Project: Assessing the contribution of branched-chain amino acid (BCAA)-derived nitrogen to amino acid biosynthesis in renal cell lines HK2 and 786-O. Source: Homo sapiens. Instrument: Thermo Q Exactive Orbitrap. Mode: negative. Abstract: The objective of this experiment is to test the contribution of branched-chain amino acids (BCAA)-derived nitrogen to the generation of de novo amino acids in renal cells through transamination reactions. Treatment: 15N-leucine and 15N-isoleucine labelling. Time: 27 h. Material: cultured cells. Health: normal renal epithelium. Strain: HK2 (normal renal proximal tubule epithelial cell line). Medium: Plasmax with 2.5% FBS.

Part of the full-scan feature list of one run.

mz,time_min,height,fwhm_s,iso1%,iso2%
382.820,14.84,5.5e4,77,-,-
78.959,14.86,3.6e5,8,-,-
115.003,14.89,1.1e5,98,-,-
98.024,14.91,2.2e5,17,-,-
138.019,14.93,5.6e5,14,-,-
95.980,14.93,3.2e5,12,-,-
103.999,14.93,2.3e5,6,-,-
125.899,14.93,1.4e5,18,-,-
122.024,14.93,5.1e4,157,-,-
78.959,14.95,3.3e5,13,-,-
94.982,14.95,8.6e4,5,-,-
94.993,14.97,3.6e5,16,-,-
280.872,14.97,8.6e4,137,-,-
219.185,14.97,7.6e4,24,-,-
105.936,15.01,6.2e5,17,-,-
102.056,15.01,2.3e5,5,-,-
78.919,15.01,1.9e5,10,-,-
188.092,15.01,5.6e4,171,-,-
80.916,15.04,2.3e5,10,-,-
252.485,15.04,7.8e4,9,-,-
485.197,15.04,6.9e4,16,-,-
121.029,15.06,6.9e5,14,-,-
103.999,15.08,2.5e5,9,-,-
98.024,15.08,2.2e5,35,-,-
138.019,15.10,5.5e5,26,-,-
145.098,15.12,4.7e5,5,-,-
96.977,15.12,2.2e5,8,-,-
146.965,15.19,7.3e5,29,-,-
105.936,15.19,5.2e5,4,-,-
78.959,15.19,2.9e5,33,-,-
173.957,15.19,2.7e5,189,-,-
76.970,15.19,2.0e5,34,-,-
125.900,15.19,1.5e5,21,-,-
240.143,15.21,6.5e4,186,-,-
230.075,15.21,5.3e4,12,-,-
145.098,15.25,7.9e5,13,9,-
105.936,15.25,6.4e5,14,-,-
103.999,15.25,2.2e5,10,-,-
132.923,15.25,8.5e4,216,-,-
107.934,15.28,2.8e5,17,-,-
